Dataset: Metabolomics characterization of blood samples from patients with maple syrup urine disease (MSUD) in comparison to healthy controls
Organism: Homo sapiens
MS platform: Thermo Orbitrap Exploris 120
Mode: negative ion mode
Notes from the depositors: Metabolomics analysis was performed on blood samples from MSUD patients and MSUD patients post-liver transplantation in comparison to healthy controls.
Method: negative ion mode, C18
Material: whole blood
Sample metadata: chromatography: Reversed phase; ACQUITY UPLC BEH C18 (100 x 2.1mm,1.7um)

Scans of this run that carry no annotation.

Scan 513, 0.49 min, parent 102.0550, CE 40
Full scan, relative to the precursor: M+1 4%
51.5839[2.5];72.0080[26.8];74.0236[53.3];102.0549[100.0]

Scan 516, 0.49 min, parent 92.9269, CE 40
92.9270[100.0];93.0450[2.2]

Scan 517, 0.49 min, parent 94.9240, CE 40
78.9580[100.0];94.9240[6.0]

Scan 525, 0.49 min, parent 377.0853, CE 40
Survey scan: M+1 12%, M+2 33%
72.9055[8.9];78.9581[73.8];89.0226[17.6];92.9268[88.3];94.9236[39.1];96.9684[37.5];101.0230[13.7];117.8551[7.9];143.0350[9.5];161.0445[38.3];168.0274[13.4];179.0543[39.9];260.8907[24.5];291.1251[9.6];300.8430[11.8];318.8463[10.5];349.8096[9.0];358.8143[8.7];377.0852[100.0]

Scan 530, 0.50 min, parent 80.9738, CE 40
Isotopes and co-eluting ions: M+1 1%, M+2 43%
61.6997[86.9];61.9862[100.0]

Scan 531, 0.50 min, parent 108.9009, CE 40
78.9578[64.1];108.9005[100.0]

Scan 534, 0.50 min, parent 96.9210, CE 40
78.9579[100.0];96.9217[1.1]

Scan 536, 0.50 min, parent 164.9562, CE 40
75.0074[2.2];78.9580[36.1];88.0392[1.9];92.9269[12.3];96.9687[100.0];105.0186[2.8];131.0445[5.0]

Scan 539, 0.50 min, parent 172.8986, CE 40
74.0233[1.3];78.9582[2.9];88.0390[1.1];96.9684[6.6];131.0446[1.4];131.0815[100.0];131.1173[1.7];132.0846[3.0];145.0605[1.6]

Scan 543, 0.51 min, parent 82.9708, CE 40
50.4325[100.0]

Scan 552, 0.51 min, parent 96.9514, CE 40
78.9580[100.0]

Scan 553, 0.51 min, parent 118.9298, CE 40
50.3477[24.7];61.9871[100.0];84.1690[31.2];96.7487[25.0]

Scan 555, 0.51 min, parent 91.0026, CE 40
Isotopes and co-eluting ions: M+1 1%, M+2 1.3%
65.0134[100.0]

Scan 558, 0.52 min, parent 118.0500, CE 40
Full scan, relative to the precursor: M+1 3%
61.9873[33.8];72.0079[51.7];74.0236[100.0];100.9249[11.9];118.0500[43.5]

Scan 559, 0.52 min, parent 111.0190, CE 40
56.8206[3.2];63.2150[3.6];78.9580[24.0];111.0189[100.0]

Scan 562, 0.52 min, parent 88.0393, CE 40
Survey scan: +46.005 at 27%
70.4475[4.3];71.0128[11.7];88.0393[100.0]

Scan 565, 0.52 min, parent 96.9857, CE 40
78.9580[100.0]

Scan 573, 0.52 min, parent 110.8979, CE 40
78.9578[67.4];110.8982[100.0]

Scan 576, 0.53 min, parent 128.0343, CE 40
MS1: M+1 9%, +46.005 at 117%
58.0286[2.4];84.0434[2.0];88.0397[5.0];128.0343[100.0]

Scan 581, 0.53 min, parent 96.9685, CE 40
78.9579[100.0];96.9689[21.3]

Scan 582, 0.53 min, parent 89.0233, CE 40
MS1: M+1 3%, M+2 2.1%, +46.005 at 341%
71.0127[2.9];87.0073[1.8];89.0233[100.0]

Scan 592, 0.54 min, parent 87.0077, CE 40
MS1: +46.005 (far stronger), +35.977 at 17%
50.5355[11.4];53.6894[13.0];71.0126[32.6];82.5307[12.0];87.0077[100.0]

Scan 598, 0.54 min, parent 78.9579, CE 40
78.9364[0.6];78.9580[100.0];78.9799[0.9]

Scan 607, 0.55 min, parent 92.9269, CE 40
92.0244[1.2];92.9269[100.0];92.9482[2.0];93.0448[1.3]

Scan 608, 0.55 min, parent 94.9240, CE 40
78.9579[100.0];94.9240[5.7]

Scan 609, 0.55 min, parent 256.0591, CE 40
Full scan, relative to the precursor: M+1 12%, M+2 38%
59.0127[9.3];78.9580[100.0];79.9536[5.2];82.0272[4.5];92.9267[11.4];96.9681[7.4];100.0386[8.5];101.0226[12.3];119.0329[16.6];136.9164[39.6];180.0683[9.9];183.9995[6.5];196.0231[6.8];198.9116[16.7];217.0143[6.4];256.0553[51.1]

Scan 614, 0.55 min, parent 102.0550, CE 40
59.0123[5.3];72.0079[55.1];74.0236[98.4];74.9607[6.8];102.0550[100.0]

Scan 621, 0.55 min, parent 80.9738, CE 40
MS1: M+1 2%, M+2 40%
61.1623[87.4];62.4843[86.3];72.7027[100.0]

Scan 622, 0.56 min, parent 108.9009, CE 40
78.9582[76.2];82.0285[41.7];108.9011[100.0]

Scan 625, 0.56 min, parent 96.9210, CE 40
78.9580[100.0]

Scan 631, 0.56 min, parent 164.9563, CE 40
75.0075[2.8];78.9579[42.8];89.0233[15.7];92.9269[13.9];96.9476[2.7];96.9687[100.0];114.0185[3.2];125.8617[2.1];128.0336[7.0];131.0444[6.9];138.0553[3.7];147.0437[2.3]

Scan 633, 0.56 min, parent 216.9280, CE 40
78.9579[70.1];88.0393[2.9];96.9223[2.3];96.9686[100.0];96.9911[1.9];101.0705[1.0];168.0421[17.9];187.0720[1.4];198.9172[18.1];216.9282[2.3]

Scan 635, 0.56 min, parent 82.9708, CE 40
51.1770[66.8];52.1603[76.0];53.4942[74.1];55.1953[79.7];57.3867[87.8];60.4380[70.8];61.0681[69.7];62.7140[64.6];64.5469[83.1];65.7169[88.0];66.1588[74.3];68.4169[73.6];71.7670[72.3];74.6820[69.8];77.5812[100.0];80.1548[99.0]

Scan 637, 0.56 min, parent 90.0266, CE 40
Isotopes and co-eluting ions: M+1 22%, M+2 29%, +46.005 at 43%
65.0133[2.4];71.4765[2.0];90.0267[100.0]

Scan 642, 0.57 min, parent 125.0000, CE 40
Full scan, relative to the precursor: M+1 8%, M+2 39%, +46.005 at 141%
56.0848[37.5];78.9577[39.9];81.9519[57.2];89.0239[100.0]

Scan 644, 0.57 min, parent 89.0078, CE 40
71.0127[100.0];87.0076[76.4]

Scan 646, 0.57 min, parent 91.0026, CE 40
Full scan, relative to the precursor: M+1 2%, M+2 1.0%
65.0133[100.0]

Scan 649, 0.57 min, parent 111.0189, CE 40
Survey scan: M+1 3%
78.9580[30.2];111.0189[100.0]

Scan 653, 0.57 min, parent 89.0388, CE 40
71.0127[100.0];87.0076[81.6]

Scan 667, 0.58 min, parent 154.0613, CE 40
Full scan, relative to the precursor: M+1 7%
78.9579[45.6];93.0446[3.8];94.9236[1.1];96.9686[100.0];96.9921[1.7];110.0711[1.0];111.0187[3.0];136.9167[16.4];137.0347[3.7];154.0612[10.0]

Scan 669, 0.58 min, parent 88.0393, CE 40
71.0127[100.0];72.0154[2.7];72.9919[7.9];88.0393[35.3]

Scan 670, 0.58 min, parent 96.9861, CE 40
78.9579[100.0]

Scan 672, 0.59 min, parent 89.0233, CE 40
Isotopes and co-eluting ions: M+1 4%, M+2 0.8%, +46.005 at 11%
71.0128[2.8];87.0076[2.2];89.0233[100.0]

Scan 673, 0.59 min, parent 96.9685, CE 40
78.9579[100.0];96.9687[18.7]

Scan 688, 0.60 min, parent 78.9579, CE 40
78.9579[100.0]

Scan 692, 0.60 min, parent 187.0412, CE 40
71.0126[2.0];73.0395[0.7];74.0236[1.3];78.9580[22.4];88.0390[1.8];96.9685[67.2];96.9904[1.6];101.0709[2.6];102.0545[1.1];108.0198[0.8];114.0191[1.2];115.0197[51.9];115.0489[1.3];116.0230[1.5];128.0341[5.0];131.0453[2.4];143.1181[0.9];148.9666[1.2];151.0254[8.6];170.0567[1.0];187.0412[100.0]

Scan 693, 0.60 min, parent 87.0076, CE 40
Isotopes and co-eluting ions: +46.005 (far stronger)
71.0127[100.0];72.9920[8.9];87.0077[87.5]

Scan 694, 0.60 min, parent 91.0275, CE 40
60.2423[3.4];65.0133[7.0];91.0277[100.0]

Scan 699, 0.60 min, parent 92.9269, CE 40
66.6229[1.1];92.9270[100.0]

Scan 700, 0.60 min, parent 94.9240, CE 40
78.9580[100.0];94.9239[2.0]

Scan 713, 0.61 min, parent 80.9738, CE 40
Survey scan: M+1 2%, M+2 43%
80.9157[82.1];80.9622[100.0]

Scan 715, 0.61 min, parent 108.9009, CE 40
78.9581[100.0];81.0219[17.4];82.0287[25.5];108.9013[66.9]

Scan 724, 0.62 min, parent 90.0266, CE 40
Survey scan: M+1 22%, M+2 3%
60.9370[0.7];65.0139[0.9];72.0156[1.8];88.0110[2.2];90.0267[100.0]

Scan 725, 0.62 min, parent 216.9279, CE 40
78.9579[68.6];88.0395[1.9];89.0231[4.4];96.9215[2.7];96.9390[1.1];96.9692[100.0];98.9555[1.1];128.0355[1.0];129.8673[2.4];168.0419[12.2];198.9172[18.7];216.9263[2.1]

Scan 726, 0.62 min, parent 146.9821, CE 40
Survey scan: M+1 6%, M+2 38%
89.0232[100.0];90.0267[3.1];102.0546[3.3];103.0584[3.4];129.0175[4.8];129.0374[2.0];144.9536[5.7]

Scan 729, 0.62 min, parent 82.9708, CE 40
68.8654[100.0];80.5019[90.9]

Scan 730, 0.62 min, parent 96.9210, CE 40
78.9579[100.0]

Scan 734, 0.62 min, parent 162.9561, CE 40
89.0232[100.0];96.9686[8.7];104.0328[3.4];128.0358[6.6];147.0427[7.6]

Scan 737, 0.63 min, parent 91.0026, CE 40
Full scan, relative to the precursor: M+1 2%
60.4230[100.0];73.1091[74.3]

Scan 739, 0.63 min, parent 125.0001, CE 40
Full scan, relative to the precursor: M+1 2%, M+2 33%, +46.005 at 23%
68.7591[31.4];84.9254[31.1];89.0230[100.0]

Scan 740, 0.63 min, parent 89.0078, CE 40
71.0128[100.0];87.0077[87.1]

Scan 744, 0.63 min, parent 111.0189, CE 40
78.9580[30.0];111.0190[100.0]

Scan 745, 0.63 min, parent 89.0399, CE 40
71.0127[100.0];87.0076[66.4];89.0434[70.0]
